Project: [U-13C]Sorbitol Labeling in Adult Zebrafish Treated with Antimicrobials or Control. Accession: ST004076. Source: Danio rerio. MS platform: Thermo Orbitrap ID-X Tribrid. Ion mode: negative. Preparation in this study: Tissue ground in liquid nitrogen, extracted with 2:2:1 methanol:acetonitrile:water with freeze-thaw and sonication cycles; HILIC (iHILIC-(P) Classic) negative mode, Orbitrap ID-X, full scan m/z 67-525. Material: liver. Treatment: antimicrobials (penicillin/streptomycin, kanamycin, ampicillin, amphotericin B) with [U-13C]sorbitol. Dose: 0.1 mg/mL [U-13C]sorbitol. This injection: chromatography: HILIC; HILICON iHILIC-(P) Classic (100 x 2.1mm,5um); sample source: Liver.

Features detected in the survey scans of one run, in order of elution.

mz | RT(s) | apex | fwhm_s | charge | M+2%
75.009 | 551 | 3.7e3 | 10 | - | -
149.944 | 552 | 5.1e3 | 59 | - | -
175.031 | 552 | 5.8e3 | 8 | - | -
177.029 | 552 | 5.4e3 | 8 | - | -
226.996 | 553 | 5.5e3 | 34 | - | -
236.004 | 553 | 3.4e3 | 17 | - | -
74.025 | 554 | 4.2e4 | 7 | - | -
195.051 | 554 | 9.5e3 | 7 | 1 | -
288.120 | 554 | 5.4e3 | 9 | - | -
186.038 | 554 | 5.3e3 | 8 | - | -
189.012 | 554 | 4.8e3 | 11 | - | -
120.038 | 555 | 1.7e4 | 5 | - | -
78.959 | 555 | 7.5e4 | 10 | - | -
173.423 | 555 | 3.1e3 | 13 | - | -
118.993 | 556 | 1.3e4 | 43 | - | -
192.988 | 556 | 2.9e3 | 8 | - | -
103.956 | 557 | 2.9e3 | 23 | - | -
254.015 | 558 | 1.8e4 | 32 | - | -
401.130 | 558 | 1.7e4 | 10 | - | -
404.105 | 558 | 1.3e4 | 8 | 1 | -
132.868 | 558 | 1.1e4 | 38 | - | -
377.086 | 558 | 5.5e3 | 10 | 1 | 35
221.066 | 558 | 3.2e3 | 12 | - | -
341.109 | 558 | 2.5e4 | 10 | 1 | 3
161.045 | 558 | 2.0e4 | 10 | - | -
78.959 | 559 | 8.3e4 | 5 | - | -
94.981 | 559 | 2.9e4 | 4 | - | -
106.041 | 559 | 6.9e3 | 21 | - | -
141.020 | 559 | 1.1e4 | 37 | - | -
134.894 | 561 | 4.4e3 | 16 | - | -
99.020 | 561 | 3.1e3 | 8 | - | -
134.865 | 561 | 4.1e3 | 37 | - | -
141.013 | 561 | 3.7e3 | 5 | - | -
124.007 | 562 | 1.1e4 | 21 | - | -
151.043 | 562 | 3.2e3 | 21 | - | -
114.936 | 562 | 3.9e4 | 16 | - | -
141.020 | 563 | 1.3e4 | 50 | - | -
302.136 | 563 | 5.7e3 | 9 | - | -
75.009 | 564 | 1.1e4 | 41 | - | -
156.998 | 564 | 3.8e3 | 32 | - | -
130.087 | 564 | 2.4e4 | 64 | - | -
157.123 | 565 | 1.9e4 | 58 | - | -
98.025 | 565 | 3.2e3 | 9 | - | -
121.031 | 565 | 4.4e3 | 16 | - | -
68.996 | 567 | 4.7e4 | 77 | - | -
83.025 | 567 | 2.4e4 | 65 | - | -
146.025 | 567 | 5.5e3 | 80 | - | -
143.071 | 567 | 3.6e3 | 61 | - | -
143.991 | 567 | 4.2e3 | 21 | - | -
101.061 | 568 | 5.9e3 | 57 | - | -
111.020 | 568 | 4.9e3 | 62 | - | -
156.998 | 568 | 3.8e3 | 6 | - | -
116.072 | 569 | 1.4e4 | 41 | 1 | -
88.004 | 569 | 3.5e3 | 18 | - | -
87.003 | 569 | 3.8e3 | 12 | - | -
174.088 | 570 | 8.4e4 | 7 | 1 | -
248.973 | 570 | 7.2e3 | 84 | - | -
131.083 | 570 | 2.5e4 | 7 | - | -
112.052 | 570 | 1.4e4 | 53 | - | -
119.037 | 571 | 1.4e4 | 21 | - | -
195.051 | 571 | 1.3e4 | 9 | 1 | -
92.025 | 572 | 3.0e3 | 12 | - | -
96.970 | 572 | 1.8e4 | 23 | - | -
242.051 | 572 | 6.7e3 | 9 | - | -
76.970 | 572 | 4.1e3 | 33 | - | -
117.019 | 573 | 5.4e4 | 6 | - | -
119.947 | 573 | 6.9e3 | 20 | - | -
179.056 | 573 | 8.2e4 | 7 | 1 | -
215.032 | 573 | 7.1e3 | 8 | - | -
180.059 | 573 | 3.2e3 | 8 | - | -
215.034 | 574 | 5.2e3 | 5 | - | -
159.066 | 574 | 4.1e3 | 27 | - | -
173.424 | 574 | 3.0e3 | 2 | - | -
73.030 | 575 | 3.8e4 | 77 | 1 | -
129.019 | 575 | 7.3e3 | 30 | - | -
115.040 | 575 | 7.1e3 | 39 | - | -
123.989 | 575 | 4.8e3 | 18 | - | -
94.981 | 575 | 6.4e4 | 19 | - | -
223.019 | 575 | 3.5e3 | 30 | - | -
106.042 | 575 | 3.0e3 | 3 | - | -
135.030 | 576 | 6.5e3 | 22 | - | -
296.051 | 576 | 3.5e3 | 8 | - | -
159.030 | 576 | 5.9e3 | 12 | - | -
117.019 | 577 | 6.9e4 | 13 | - | -
267.072 | 577 | 3.4e3 | 11 | - | -
118.993 | 578 | 1.3e4 | 24 | - | -
78.959 | 578 | 4.4e3 | 3 | - | -
348.061 | 578 | 4.2e3 | 3 | - | -
119.032 | 578 | 3.8e3 | 5 | - | -
270.101 | 578 | 6.7e3 | 81 | - | -
111.020 | 579 | 4.0e3 | 5 | - | -
116.928 | 579 | 4.0e3 | 29 | - | -
233.154 | 580 | 3.0e3 | 30 | - | -
255.233 | 580 | 2.5e4 | 80 | - | -
118.051 | 580 | 4.5e3 | 7 | - | -
121.039 | 580 | 4.4e3 | 44 | - | -
158.046 | 580 | 3.3e3 | 9 | - | -
157.087 | 580 | 2.9e3 | 38 | - | -
348.062 | 581 | 6.1e3 | 7 | - | -
346.069 | 581 | 5.7e3 | 8 | - | -
346.067 | 581 | 4.2e3 | 10 | - | -
404.015 | 581 | 3.9e3 | 9 | - | -
428.059 | 581 | 1.0e4 | 10 | 1 | -
99.006 | 581 | 8.1e3 | 41 | - | -
129.056 | 581 | 8.0e3 | 41 | - | -
409.052 | 581 | 4.5e3 | 9 | - | -
368.038 | 583 | 7.6e3 | 9 | 1 | -
202.079 | 583 | 7.4e3 | 79 | - | -
431.033 | 583 | 5.6e3 | 9 | 1 | -
249.055 | 583 | 4.9e3 | 8 | - | -
347.053 | 583 | 3.8e3 | 7 | - | -
96.970 | 583 | 1.3e4 | 7 | - | -
201.025 | 583 | 8.8e3 | 47 | - | -
118.051 | 583 | 3.4e3 | 12 | - | -
121.031 | 584 | 5.0e3 | 13 | 1 | -
115.040 | 584 | 4.0e3 | 3 | - | -
111.020 | 584 | 3.0e3 | 4 | - | -
217.003 | 584 | 4.4e4 | 81 | - | -
293.176 | 584 | 1.2e4 | 74 | 1 | -
349.066 | 584 | 5.2e3 | 9 | - | -
510.062 | 584 | 3.2e3 | 9 | - | -
157.123 | 585 | 2.0e4 | 26 | - | -
143.107 | 585 | 4.7e3 | 21 | - | -
174.992 | 585 | 4.2e3 | 38 | - | -
109.041 | 586 | 3.7e3 | 6 | - | -
141.019 | 587 | 1.2e4 | 2 | - | -
120.038 | 587 | 2.0e4 | 2 | 1 | -
114.936 | 589 | 4.9e4 | 5 | - | -
147.030 | 589 | 3.5e4 | 30 | - | -
103.040 | 589 | 2.9e4 | 77 | - | -
99.020 | 589 | 4.3e3 | 3 | - | -
350.040 | 589 | 3.8e3 | 7 | - | -
116.035 | 589 | 3.7e3 | 27 | - | -
306.065 | 589 | 8.4e3 | 2 | - | -
191.019 | 589 | 6.2e3 | 15 | - | -
134.894 | 589 | 3.9e3 | 5 | - | -
283.264 | 590 | 9.0e3 | 80 | 1 | -
156.998 | 590 | 3.2e3 | 11 | - | -
328.059 | 591 | 4.7e4 | 9 | 1 | -
286.060 | 591 | 6.7e3 | 8 | - | -
635.142 | 591 | 3.2e3 | 7 | - | -
369.072 | 591 | 3.1e3 | 8 | - | -
306.090 | 591 | 1.9e4 | 5 | 1 | -
141.020 | 591 | 1.6e4 | 5 | - | -
306.092 | 591 | 7.7e3 | 3 | - | -
123.904 | 591 | 3.5e3 | 5 | - | -
324.103 | 591 | 3.1e3 | 5 | - | -
248.975 | 592 | 3.5e3 | 8 | - | -
306.087 | 592 | 2.8e4 | 7 | 1 | 64
306.085 | 592 | 2.2e4 | 5 | 1 | 82
613.161 | 592 | 1.3e4 | 7 | 1 | -
116.934 | 592 | 1.0e4 | 10 | - | -
180.030 | 592 | 5.4e3 | 85 | - | -
76.520 | 592 | 5.2e3 | 10 | - | -
324.106 | 592 | 3.3e3 | 5 | - | -
78.959 | 593 | 6.6e3 | 4 | - | -
387.089 | 593 | 3.2e3 | 8 | - | -
631.178 | 593 | 3.0e3 | 6 | 1 | -
113.000 | 594 | 3.2e3 | 5 | - | -
127.898 | 594 | 9.4e3 | 5 | - | -
272.088 | 594 | 9.1e3 | 8 | - | -
327.103 | 594 | 8.5e3 | 7 | - | -
83.025 | 594 | 6.3e3 | 4 | - | -
76.519 | 594 | 4.5e3 | 8 | - | -
141.013 | 594 | 3.4e3 | 4 | - | -
288.066 | 594 | 3.3e3 | 4 | - | -
180.031 | 595 | 4.2e3 | 6 | - | -
115.040 | 595 | 3.9e3 | 7 | - | -
154.063 | 595 | 7.0e3 | 5 | - | -
128.036 | 596 | 6.5e4 | 2 | - | -
489.143 | 596 | 1.1e4 | 7 | 1 | -
326.100 | 596 | 3.5e3 | 8 | - | -
324.085 | 596 | 3.2e3 | 5 | - | -
141.013 | 597 | 3.4e3 | 2 | - | -
78.959 | 597 | 5.9e4 | 2 | - | -
141.014 | 597 | 4.5e3 | 9 | - | -
146.042 | 597 | 3.8e3 | 3 | - | -
88.041 | 597 | 2.9e3 | 11 | - | -
242.073 | 598 | 6.5e3 | 5 | - | -
82.041 | 598 | 3.0e3 | 8 | - | -
175.047 | 598 | 4.1e3 | 7 | - | -
218.035 | 599 | 3.3e3 | 10 | - | -
78.959 | 600 | 8.2e4 | 6 | - | -
169.046 | 600 | 1.1e4 | 10 | 1 | -
116.935 | 600 | 5.9e3 | 4 | - | -
146.025 | 600 | 5.1e3 | 65 | - | -
146.053 | 600 | 3.3e3 | 13 | - | -
425.147 | 600 | 6.6e3 | 7 | 1 | -
283.267 | 600 | 3.1e3 | 5 | - | -
87.009 | 600 | 3.0e3 | 6 | - | -
329.112 | 601 | 2.3e4 | 7 | 1 | -
242.086 | 601 | 1.5e4 | 5 | - | -
662.103 | 601 | 9.1e3 | 9 | 1 | 15
168.047 | 601 | 8.1e3 | 7 | - | -
168.048 | 601 | 5.4e3 | 7 | - | -
122.985 | 601 | 4.1e3 | 10 | - | -
476.166 | 601 | 3.0e3 | 5 | - | -
228.051 | 602 | 6.1e3 | 8 | - | -
315.081 | 603 | 6.6e3 | 8 | - | -
321.087 | 603 | 4.1e3 | 14 | - | -
96.970 | 603 | 3.6e3 | 11 | - | -
78.959 | 603 | 5.3e4 | 7 | - | -
168.028 | 603 | 9.3e3 | 13 | - | -
228.049 | 603 | 8.8e3 | 12 | - | -
242.090 | 603 | 7.1e3 | 7 | - | -
125.901 | 603 | 3.5e3 | 7 | - | -
337.082 | 603 | 3.4e3 | 11 | - | -
146.051 | 604 | 1.0e4 | 11 | - | -
101.025 | 604 | 3.9e3 | 5 | - | -
99.020 | 604 | 3.1e3 | 5 | - | -
154.027 | 605 | 3.2e3 | 9 | - | -
293.099 | 605 | 2.9e3 | 10 | - | -
173.057 | 606 | 4.2e3 | 11 | - | -
134.866 | 607 | 5.6e3 | 19 | - | -
243.011 | 607 | 3.5e3 | 13 | - | -
177.040 | 607 | 3.5e3 | 14 | - | -
87.009 | 608 | 1.1e4 | 8 | - | -
231.023 | 608 | 4.5e3 | 7 | - | -
75.009 | 608 | 3.5e3 | 7 | - | -
115.040 | 609 | 3.8e3 | 4 | - | -
231.025 | 609 | 3.4e3 | 7 | - | -
341.084 | 609 | 3.0e3 | 10 | - | -
270.082 | 609 | 8.5e3 | 10 | 1 | -
136.863 | 609 | 3.1e3 | 11 | - | -
101.024 | 610 | 1.6e4 | 58 | - | -
268.075 | 610 | 1.1e4 | 10 | 1 | -
181.038 | 610 | 4.3e3 | 8 | - | -
114.936 | 611 | 3.4e4 | 5 | - | -
132.030 | 612 | 1.8e4 | 2 | - | -
156.991 | 612 | 2.6e4 | 39 | - | -
250.030 | 612 | 3.2e3 | 12 | - | -
99.007 | 613 | 5.1e3 | 8 | - | -
87.009 | 613 | 1.1e4 | 40 | - | -
88.004 | 613 | 3.0e3 | 4 | - | -
141.020 | 614 | 1.6e4 | 14 | - | -
98.025 | 614 | 1.5e4 | 13 | - | -
141.012 | 614 | 5.5e3 | 4 | - | -
75.009 | 615 | 1.2e4 | 13 | - | -
121.031 | 615 | 4.3e3 | 12 | - | -
171.102 | 615 | 3.8e3 | 49 | - | -
120.038 | 616 | 2.4e4 | 5 | - | -
124.040 | 618 | 3.7e3 | 60 | 1 | -
116.935 | 618 | 3.3e3 | 5 | - | -
115.003 | 618 | 3.2e3 | 8 | - | -
217.008 | 618 | 3.0e3 | 5 | - | -
88.040 | 618 | 2.6e4 | 8 | - | -
403.555 | 618 | 3.0e3 | 9 | - | -
160.061 | 619 | 4.2e3 | 8 | - | -
134.865 | 619 | 4.0e3 | 16 | - | -
236.015 | 620 | 4.1e3 | 9 | - | -
157.087 | 621 | 3.1e3 | 36 | - | -
116.072 | 622 | 1.3e4 | 40 | - | -
132.868 | 622 | 1.0e4 | 46 | - | -
119.031 | 622 | 3.7e3 | 4 | - | -
82.041 | 622 | 3.2e3 | 7 | - | -
114.936 | 622 | 3.2e4 | 24 | - | -
83.025 | 622 | 2.5e4 | 45 | - | -
130.087 | 622 | 2.3e4 | 23 | - | -
112.052 | 622 | 1.1e4 | 54 | - | -
135.045 | 622 | 3.1e3 | 36 | - | -
87.003 | 623 | 3.8e3 | 22 | - | -
141.012 | 624 | 3.6e3 | 10 | - | -
78.959 | 624 | 3.1e3 | 4 | - | -
73.030 | 624 | 3.7e4 | 26 | - | -
127.015 | 624 | 8.2e3 | 54 | - | -
101.061 | 624 | 5.0e3 | 43 | - | -
202.079 | 625 | 6.8e3 | 54 | - | -
664.118 | 625 | 4.3e3 | 10 | 1 | -
273.038 | 625 | 1.3e4 | 7 | - | -
68.996 | 626 | 4.7e4 | 42 | - | -
141.020 | 626 | 2.2e4 | 22 | - | -
116.035 | 626 | 3.5e3 | 23 | - | -
563.183 | 627 | 1.1e4 | 10 | 1 | -
503.162 | 627 | 3.8e3 | 11 | 1 | -
120.038 | 628 | 2.2e4 | 6 | - | -
118.993 | 628 | 1.3e4 | 32 | - | -
156.946 | 628 | 7.0e3 | 27 | - | -
94.981 | 629 | 4.7e4 | 33 | - | -
145.050 | 629 | 9.9e3 | 34 | 1 | -
167.997 | 629 | 8.2e3 | 8 | - | -
141.013 | 629 | 6.2e3 | 4 | - | -
134.894 | 630 | 5.2e3 | 30 | - | -
126.031 | 630 | 3.1e3 | 30 | - | -
130.087 | 630 | 2.3e4 | 33 | - | -
243.009 | 630 | 7.8e3 | 57 | - | -
141.013 | 630 | 7.3e3 | 4 | - | -
143.035 | 630 | 6.7e3 | 46 | - | -
142.020 | 631 | 6.0e4 | 54 | - | -
99.006 | 631 | 2.6e4 | 21 | - | -
223.020 | 631 | 8.0e3 | 45 | - | -
181.009 | 631 | 4.7e3 | 22 | - | -
246.981 | 631 | 3.9e3 | 16 | - | -
109.041 | 631 | 3.5e3 | 19 | - | -
128.010 | 631 | 3.0e3 | 61 | - | -
278.941 | 631 | 3.0e3 | 12 | - | -
143.991 | 632 | 7.1e3 | 15 | - | -
204.970 | 632 | 4.8e3 | 17 | - | -
174.992 | 632 | 4.1e3 | 54 | - | -
103.040 | 632 | 3.0e4 | 46 | - | -
121.039 | 632 | 3.8e3 | 34 | - | -
101.025 | 633 | 6.9e3 | 7 | 1 | -
127.001 | 633 | 3.5e3 | 53 | - | -
154.063 | 633 | 3.3e3 | 2 | - | -
143.021 | 633 | 8.3e3 | 55 | - | -
112.052 | 633 | 5.2e3 | 7 | - | -
196.938 | 633 | 3.9e3 | 37 | - | -
119.947 | 633 | 3.1e3 | 13 | - | -
147.946 | 634 | 1.0e4 | 57 | - | -
121.031 | 634 | 4.1e3 | 6 | - | -
179.046 | 634 | 3.4e3 | 46 | - | -
149.944 | 635 | 4.2e3 | 58 | - | -
162.982 | 635 | 4.6e4 | 60 | - | -
151.043 | 636 | 3.9e3 | 32 | - | -
120.038 | 636 | 2.2e4 | 13 | - | -
76.970 | 636 | 3.6e3 | 34 | - | -
116.928 | 636 | 3.3e3 | 22 | - | -
142.996 | 636 | 2.9e3 | 40 | - | -
78.959 | 637 | 6.7e4 | 3 | - | -
136.863 | 638 | 3.7e3 | 2 | - | -
356.995 | 638 | 3.6e3 | 13 | - | -
171.010 | 639 | 1.8e4 | 9 | - | -
96.970 | 641 | 1.4e4 | 8 | - | -
253.009 | 641 | 2.3e4 | 9 | 1 | -
343.020 | 641 | 1.4e4 | 6 | - | -
365.002 | 641 | 7.3e3 | 8 | - | -
255.984 | 641 | 3.4e3 | 11 | - | -
156.998 | 641 | 3.0e3 | 8 | - | -
174.017 | 642 | 7.5e4 | 7 | - | -
234.002 | 642 | 5.4e3 | 5 | - | -
335.012 | 642 | 5.0e3 | 12 | - | -
127.898 | 642 | 3.3e3 | 6 | - | -
124.041 | 642 | 3.1e3 | 5 | - | -
121.031 | 643 | 4.1e3 | 7 | - | -
167.035 | 644 | 3.3e3 | 5 | - | -
125.900 | 644 | 4.3e4 | 6 | - | -
156.946 | 644 | 7.2e3 | 14 | - | -
171.011 | 645 | 8.4e3 | 8 | - | -
171.013 | 645 | 4.0e3 | 5 | - | -
119.032 | 645 | 3.3e3 | 7 | - | -
405.031 | 645 | 3.0e3 | 5 | - | -
96.970 | 646 | 1.3e4 | 5 | - | -
172.011 | 646 | 4.2e3 | 4 | - | -
324.032 | 647 | 8.4e3 | 9 | - | -
68.996 | 648 | 4.0e4 | 11 | - | -
114.936 | 648 | 2.5e4 | 10 | - | -
253.050 | 648 | 3.5e3 | 7 | - | -
270.103 | 649 | 3.3e3 | 4 | - | -
128.036 | 650 | 5.0e3 | 6 | - | -
201.027 | 650 | 3.1e3 | 3 | - | -
147.947 | 650 | 2.9e3 | 10 | - | -
118.993 | 650 | 1.4e4 | 26 | - | -
87.009 | 650 | 6.1e3 | 4 | - | -
99.009 | 650 | 4.8e3 | 5 | 1 | -
547.122 | 650 | 4.7e3 | 8 | 1 | -
132.869 | 651 | 3.5e3 | 5 | - | -
125.900 | 651 | 3.6e4 | 2 | - | -
124.017 | 651 | 3.6e3 | 10 | - | -
125.900 | 653 | 3.3e4 | 2 | 1 | 13
99.009 | 653 | 1.5e4 | 8 | - | -
112.052 | 654 | 5.7e3 | 2 | - | -
141.020 | 654 | 2.2e4 | 25 | - | -
121.031 | 654 | 3.1e3 | 16 | - | -
119.026 | 654 | 2.9e3 | 7 | - | -
141.013 | 655 | 7.6e3 | 2 | - | -
201.996 | 656 | 4.4e3 | 8 | - | -
125.900 | 656 | 4.4e4 | 2 | - | -
112.987 | 656 | 8.7e3 | 21 | - | -
193.035 | 657 | 6.0e3 | 26 | - | -
88.041 | 657 | 3.3e3 | 7 | - | -
222.015 | 657 | 8.9e3 | 8 | - | -
223.021 | 657 | 3.4e3 | 8 | - | -
113.000 | 657 | 3.3e3 | 10 | - | -
120.038 | 658 | 1.6e4 | 7 | - | -
75.009 | 658 | 3.7e3 | 6 | - | -
201.027 | 659 | 3.0e3 | 11 | - | -
304.018 | 659 | 3.0e3 | 8 | - | -
125.900 | 659 | 3.3e4 | 9 | - | -
303.059 | 659 | 8.5e3 | 7 | 1 | -
229.012 | 660 | 2.4e4 | 7 | - | -
248.975 | 660 | 3.7e3 | 7 | - | -
168.991 | 660 | 3.1e4 | 5 | 1 | -
131.035 | 660 | 1.4e4 | 11 | - | -
174.041 | 661 | 1.4e4 | 5 | - | -
121.032 | 661 | 3.5e3 | 3 | - | -
116.935 | 661 | 3.3e3 | 10 | - | -
237.989 | 662 | 4.9e3 | 7 | - | -
116.072 | 662 | 3.2e3 | 2 | - | -
398.027 | 663 | 4.4e3 | 8 | - | -
101.025 | 663 | 3.6e3 | 6 | - | -
217.119 | 663 | 3.3e3 | 12 | - | -
96.965 | 663 | 4.0e3 | 3 | - | -
140.918 | 665 | 9.2e3 | 8 | - | -
122.907 | 665 | 3.3e3 | 8 | - | -
348.044 | 666 | 1.8e4 | 10 | 1 | -
162.984 | 666 | 1.3e4 | 6 | - | -
97.000 | 666 | 3.1e3 | 7 | - | -
80.963 | 666 | 3.2e3 | 11 | - | -
390.901 | 667 | 1.1e4 | 8 | - | -
98.974 | 668 | 2.7e4 | 10 | - | -
445.018 | 668 | 1.9e4 | 8 | 1 | 4
